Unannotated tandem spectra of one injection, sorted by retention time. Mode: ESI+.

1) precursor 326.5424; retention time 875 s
msms <- data.frame(x = c(308.101, 307.134, 296.339, 284.310, 282.117, 268.983, 266.057, 239.147, 186.202, 111.114),
  y = c(3, 3, 3, 4, 4, 3, 3, 4, 100, 3))

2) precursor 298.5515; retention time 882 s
msms <- data.frame(x = c(281.241, 280.197, 252.905, 251.047, 239.030, 231.022, 219.123, 215.084, 186.969, 185.920),
  y = c(47, 55, 51, 42, 34, 81, 61, 30, 100, 28))

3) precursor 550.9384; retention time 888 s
msms <- data.frame(x = c(535.380, 534.816, 505.356, 489.295, 465.297, 408.377, 393.194, 299.360, 298.351, 296.332),
  y = c(78, 7, 7, 7, 8, 8, 8, 19, 100, 9))

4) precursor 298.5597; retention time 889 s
msms <- data.frame(x = c(282.990, 279.990, 270.243, 265.991, 259.928, 256.196, 240.209, 233.084, 195.991, 191.022),
  y = c(46, 23, 65, 53, 100, 77, 26, 22, 54, 36))

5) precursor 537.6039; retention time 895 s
msms <- data.frame(x = c(522.178, 520.296, 497.187, 492.385, 491.396, 475.321, 256.158, 255.117, 213.104, 197.060),
  y = c(2, 2, 4, 4, 8, 3, 11, 100, 11, 10))

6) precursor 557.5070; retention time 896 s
msms <- data.frame(x = c(555.235, 541.318, 540.328, 539.272, 538.417, 521.385, 501.320, 495.254, 372.240, 371.202),
  y = c(73, 25, 27, 55, 19, 15, 15, 15, 15, 100))

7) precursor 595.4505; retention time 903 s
msms <- data.frame(x = c(593.399, 577.217, 549.341, 509.175, 315.147, 314.124, 313.181, 271.108, 255.144, 213.109),
  y = c(2, 4, 3, 3, 3, 12, 100, 15, 26, 3))

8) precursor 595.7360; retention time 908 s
msms <- data.frame(x = c(537.416, 469.176, 315.131, 314.175, 313.190, 272.103, 271.117, 256.157, 255.150, 213.067),
  y = c(2, 3, 2, 13, 100, 2, 13, 2, 32, 3))

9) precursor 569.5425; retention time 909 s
msms <- data.frame(x = c(553.210, 551.281, 535.442, 473.384, 371.201, 314.183, 313.176, 312.296, 271.116, 255.154),
  y = c(10, 7, 10, 9, 30, 16, 100, 8, 25, 34))

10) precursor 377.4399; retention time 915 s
msms <- data.frame(x = c(307.165, 297.232, 294.213, 293.197, 283.177, 269.226, 253.168, 251.137, 213.106, 183.108),
  y = c(22, 13, 20, 100, 18, 11, 22, 47, 9, 14))

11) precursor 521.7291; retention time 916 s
msms <- data.frame(x = c(512.304, 503.340, 475.334, 463.168, 462.307, 461.338, 441.228, 437.200, 240.073, 239.107),
  y = c(9, 15, 8, 9, 25, 100, 7, 8, 8, 59))

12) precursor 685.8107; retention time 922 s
msms <- data.frame(x = c(649.363, 641.334, 640.303, 566.240, 561.210, 515.475, 515.166, 405.178, 350.147, 196.040),
  y = c(46, 62, 100, 39, 27, 52, 23, 19, 21, 37))

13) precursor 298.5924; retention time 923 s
msms <- data.frame(x = c(271.334, 270.303, 254.272, 253.006, 251.106, 242.021, 219.145, 153.058, 128.147, 123.089),
  y = c(88, 39, 100, 48, 33, 55, 47, 60, 63, 29))

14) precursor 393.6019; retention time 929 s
msms <- data.frame(x = c(336.249, 335.265, 323.191, 283.203, 269.150, 268.172, 267.153, 251.256, 211.141, 199.084),
  y = c(8, 17, 7, 8, 37, 100, 36, 8, 6, 9))

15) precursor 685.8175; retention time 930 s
msms <- data.frame(x = c(684.303, 680.897, 667.331, 641.053, 640.306, 617.433, 612.209, 586.303, 570.178, 515.232),
  y = c(17, 19, 18, 19, 100, 16, 18, 17, 19, 30))

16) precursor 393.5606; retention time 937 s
msms <- data.frame(x = c(375.264, 335.266, 270.141, 269.178, 268.165, 267.148, 251.180, 213.141, 211.144, 199.076),
  y = c(10, 13, 7, 37, 100, 26, 7, 7, 6, 8))

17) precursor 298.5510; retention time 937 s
msms <- data.frame(x = c(280.113, 279.292, 268.328, 267.178, 255.210, 239.209, 230.051, 180.022, 125.143, 100.093),
  y = c(81, 86, 100, 28, 13, 31, 14, 47, 18, 33))

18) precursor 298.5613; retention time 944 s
msms <- data.frame(x = c(282.301, 281.146, 257.022, 254.116, 253.055, 209.178, 197.147, 195.155, 171.147, 125.084),
  y = c(16, 17, 32, 15, 14, 35, 100, 51, 42, 23))

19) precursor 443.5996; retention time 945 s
msms <- data.frame(x = c(441.224, 427.297, 425.169, 424.250, 399.225, 397.220, 385.265, 311.212, 261.096, 177.126),
  y = c(29, 42, 34, 31, 26, 27, 37, 35, 100, 29))

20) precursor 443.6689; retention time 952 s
msms <- data.frame(x = c(427.306, 426.343, 425.253, 401.229, 399.219, 397.230, 385.223, 311.259, 271.122, 261.062),
  y = c(53, 51, 53, 29, 50, 56, 80, 41, 37, 100))

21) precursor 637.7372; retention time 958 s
msms <- data.frame(x = c(579.377, 578.408, 577.396, 553.272, 520.368, 519.425, 356.131, 355.151, 297.139, 295.178),
  y = c(10, 32, 100, 8, 6, 21, 6, 51, 10, 7))

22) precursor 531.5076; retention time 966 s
msms <- data.frame(x = c(529.265, 516.221, 494.396, 493.381, 489.224, 485.289, 473.276, 435.341, 411.247, 349.161),
  y = c(13, 10, 42, 100, 9, 19, 12, 17, 10, 30))

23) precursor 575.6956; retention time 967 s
msms <- data.frame(x = c(573.435, 559.366, 558.524, 556.593, 546.270, 535.352, 531.316, 455.267, 393.170, 312.279),
  y = c(58, 48, 50, 50, 83, 53, 45, 69, 100, 92))

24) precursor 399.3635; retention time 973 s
msms <- data.frame(x = c(382.244, 381.207, 380.415, 354.145, 341.215, 311.263, 299.166, 259.171, 217.085, 199.109),
  y = c(48, 35, 46, 31, 44, 50, 70, 39, 64, 100))

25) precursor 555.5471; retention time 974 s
msms <- data.frame(x = c(539.292, 521.490, 520.400, 519.403, 509.326, 495.411, 462.372, 461.376, 371.137, 327.193),
  y = c(7, 4, 32, 100, 6, 4, 6, 20, 7, 8))

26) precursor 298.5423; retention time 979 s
msms <- data.frame(x = c(281.145, 280.150, 279.960, 278.209, 270.959, 258.053, 249.116, 225.178, 124.955, 111.053),
  y = c(100, 34, 34, 29, 40, 38, 50, 33, 35, 78))

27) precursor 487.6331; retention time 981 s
msms <- data.frame(x = c(485.326, 471.299, 469.319, 446.243, 445.240, 443.243, 441.214, 429.251, 315.118, 305.190),
  y = c(36, 20, 31, 30, 100, 23, 41, 22, 42, 85))

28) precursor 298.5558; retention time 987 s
msms <- data.frame(x = c(282.245, 281.210, 270.290, 269.210, 268.219, 253.136, 229.116, 227.053, 211.115, 187.053),
  y = c(37, 46, 55, 72, 57, 100, 39, 70, 75, 37))

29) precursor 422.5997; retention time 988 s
msms <- data.frame(x = c(377.141, 351.274, 337.262, 336.251, 322.205, 321.124, 296.259, 195.075, 148.144, 134.076),
  y = c(17, 8, 42, 100, 9, 11, 19, 22, 12, 61))

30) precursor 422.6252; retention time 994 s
msms <- data.frame(x = c(377.291, 350.280, 338.238, 337.258, 336.240, 323.117, 322.205, 296.225, 148.101, 134.113),
  y = c(8, 9, 10, 43, 100, 5, 7, 15, 15, 57))

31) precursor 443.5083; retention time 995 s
msms <- data.frame(x = c(441.283, 427.202, 425.412, 399.201, 386.319, 385.209, 384.429, 381.202, 271.152, 261.094),
  y = c(17, 20, 19, 35, 27, 32, 17, 18, 22, 100))

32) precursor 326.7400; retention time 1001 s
msms <- data.frame(x = c(296.278, 283.214, 269.272, 267.098, 266.022, 239.119, 195.127, 187.216, 186.218, 160.035),
  y = c(8, 3, 2, 4, 4, 5, 3, 16, 100, 3))

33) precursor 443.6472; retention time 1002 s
msms <- data.frame(x = c(427.312, 426.276, 425.275, 399.167, 397.168, 385.182, 383.188, 271.106, 261.113, 185.008),
  y = c(56, 20, 21, 29, 37, 34, 21, 33, 100, 20))

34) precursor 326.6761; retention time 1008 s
msms <- data.frame(x = c(299.084, 296.263, 283.031, 279.991, 275.053, 255.079, 235.991, 226.990, 214.834, 186.215),
  y = c(4, 2, 2, 2, 3, 4, 3, 2, 2, 100))

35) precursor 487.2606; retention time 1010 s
msms <- data.frame(x = c(471.185, 470.931, 468.284, 445.223, 441.285, 429.390, 427.373, 315.105, 307.114, 305.129),
  y = c(12, 10, 12, 100, 35, 43, 11, 28, 10, 65))

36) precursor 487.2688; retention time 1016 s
msms <- data.frame(x = c(485.402, 469.313, 446.275, 445.223, 443.198, 441.255, 429.289, 315.101, 305.085, 287.087),
  y = c(20, 20, 41, 100, 28, 46, 64, 25, 73, 21))

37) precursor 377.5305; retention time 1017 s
msms <- data.frame(x = c(335.220, 307.228, 297.234, 293.203, 283.224, 253.154, 251.144, 237.118, 227.202, 183.117),
  y = c(12, 22, 11, 100, 17, 28, 42, 14, 10, 9))

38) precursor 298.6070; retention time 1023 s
msms <- data.frame(x = c(280.334, 279.256, 268.281, 267.052, 250.820, 237.022, 211.176, 185.959, 183.116, 176.897),
  y = c(37, 100, 67, 17, 61, 39, 12, 11, 22, 48))

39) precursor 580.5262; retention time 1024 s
msms <- data.frame(x = c(564.532, 563.583, 562.562, 315.383, 314.378, 298.328, 297.333, 296.334, 285.345, 284.301),
  y = c(7, 35, 100, 2, 33, 3, 18, 91, 2, 16))

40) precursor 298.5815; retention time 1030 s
msms <- data.frame(x = c(279.259, 269.022, 254.115, 244.147, 188.116, 169.116, 166.084, 137.114, 135.178, 133.021),
  y = c(50, 80, 42, 99, 47, 72, 82, 38, 100, 45))

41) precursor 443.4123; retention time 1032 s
msms <- data.frame(x = c(441.323, 425.281, 423.255, 399.301, 397.200, 385.258, 363.054, 315.117, 271.100, 261.098),
  y = c(26, 28, 20, 24, 62, 40, 19, 20, 26, 100))

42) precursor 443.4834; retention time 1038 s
msms <- data.frame(x = c(426.218, 425.162, 399.196, 386.361, 385.308, 326.774, 271.156, 261.080, 255.897, 255.135),
  y = c(18, 25, 54, 16, 52, 14, 36, 100, 20, 22))

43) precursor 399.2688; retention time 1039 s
msms <- data.frame(x = c(381.196, 379.411, 341.314, 311.244, 299.128, 296.249, 288.303, 281.200, 217.142, 199.007),
  y = c(32, 26, 64, 26, 99, 29, 26, 29, 41, 100))

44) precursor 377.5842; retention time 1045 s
msms <- data.frame(x = c(307.216, 297.251, 294.172, 293.218, 283.226, 269.192, 253.191, 251.167, 227.147, 209.173),
  y = c(22, 19, 21, 100, 21, 12, 36, 48, 12, 13))

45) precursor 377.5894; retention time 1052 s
msms <- data.frame(x = c(307.203, 297.177, 294.206, 293.206, 283.258, 253.178, 252.102, 251.130, 209.185, 183.162),
  y = c(19, 15, 25, 100, 11, 23, 11, 35, 11, 16))

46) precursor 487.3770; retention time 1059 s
msms <- data.frame(x = c(485.315, 471.266, 470.502, 469.329, 467.375, 445.229, 443.652, 441.269, 407.274, 305.044),
  y = c(32, 24, 19, 24, 20, 100, 23, 32, 26, 39))

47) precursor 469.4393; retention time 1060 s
msms <- data.frame(x = c(413.222, 406.209, 392.292, 341.142, 340.221, 339.152, 337.151, 328.182, 300.264, 299.210),
  y = c(29, 28, 34, 30, 30, 100, 55, 50, 30, 28))

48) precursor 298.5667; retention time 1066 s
msms <- data.frame(x = c(280.015, 278.036, 276.993, 276.335, 269.149, 261.178, 238.116, 230.897, 216.928, 108.975),
  y = c(100, 73, 37, 53, 58, 33, 98, 41, 41, 34))

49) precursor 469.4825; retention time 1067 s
msms <- data.frame(x = c(433.793, 413.266, 385.228, 339.156, 337.148, 335.115, 329.165, 328.222, 300.234, 299.180),
  y = c(32, 30, 31, 100, 32, 25, 42, 26, 37, 38))

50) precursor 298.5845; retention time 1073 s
msms <- data.frame(x = c(291.116, 283.886, 279.136, 275.185, 273.243, 220.176, 216.942, 165.200, 154.944, 139.981),
  y = c(41, 100, 65, 49, 54, 50, 37, 49, 39, 38))

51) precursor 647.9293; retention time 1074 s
msms <- data.frame(x = c(592.339, 591.294, 442.295, 441.249, 385.232, 347.089, 329.137, 296.326, 291.101, 234.998),
  y = c(17, 48, 21, 100, 36, 10, 16, 20, 11, 12))

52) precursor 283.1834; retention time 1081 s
msms <- data.frame(x = c(265.150, 247.154, 220.116, 219.830, 212.088, 211.782, 205.108, 203.043, 201.989, 184.014),
  y = c(9, 8, 9, 13, 9, 9, 10, 21, 62, 100))

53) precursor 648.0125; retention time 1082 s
msms <- data.frame(x = c(592.329, 591.349, 442.293, 441.265, 386.196, 385.219, 347.150, 329.186, 296.275, 291.068),
  y = c(26, 51, 26, 100, 7, 37, 20, 13, 11, 8))

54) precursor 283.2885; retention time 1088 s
msms <- data.frame(x = c(265.254, 260.899, 259.794, 247.206, 241.878, 221.067, 219.996, 202.991, 201.961, 184.018),
  y = c(45, 12, 25, 36, 22, 17, 17, 45, 62, 100))

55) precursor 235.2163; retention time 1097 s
msms <- data.frame(x = c(219.057, 217.067, 203.009, 191.150, 189.081, 185.103, 176.120, 159.133, 157.115, 147.148),
  y = c(30, 39, 47, 56, 68, 50, 33, 100, 35, 30))

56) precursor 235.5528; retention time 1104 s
msms <- data.frame(x = c(217.049, 207.139, 203.086, 191.113, 189.135, 185.095, 176.122, 175.092, 159.113, 157.111),
  y = c(40, 36, 37, 60, 73, 36, 39, 51, 100, 49))

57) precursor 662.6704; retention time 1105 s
msms <- data.frame(x = c(607.320, 551.248, 550.232, 549.262, 544.366, 543.433, 495.254, 449.286, 337.210, 336.157),
  y = c(27, 36, 23, 76, 28, 100, 22, 16, 17, 76))

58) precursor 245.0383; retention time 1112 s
msms <- data.frame(x = c(225.029, 221.816, 219.953, 203.887, 203.031, 201.935, 198.949, 183.970, 173.014, 171.037),
  y = c(8, 11, 6, 9, 9, 7, 7, 14, 100, 9))

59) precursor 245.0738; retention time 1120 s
msms <- data.frame(x = c(228.955, 221.862, 219.917, 217.156, 203.076, 202.030, 199.080, 183.989, 172.972, 171.037),
  y = c(9, 7, 6, 12, 7, 15, 8, 15, 100, 14))

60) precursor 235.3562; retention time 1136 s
msms <- data.frame(x = c(217.023, 206.997, 191.105, 189.948, 189.121, 185.033, 176.072, 175.140, 159.108, 157.056),
  y = c(44, 66, 70, 56, 100, 49, 48, 77, 94, 59))

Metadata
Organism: Fungi
MS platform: amaZon X
Preparation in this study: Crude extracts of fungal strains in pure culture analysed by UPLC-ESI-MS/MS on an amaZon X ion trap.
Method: UPLC-ESI-MS/MS, amaZon X
Material: crude extract of pure fungal culture
Setting: root endosphere isolate
Data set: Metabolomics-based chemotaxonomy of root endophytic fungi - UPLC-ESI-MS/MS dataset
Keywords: Endophytes, Fungi
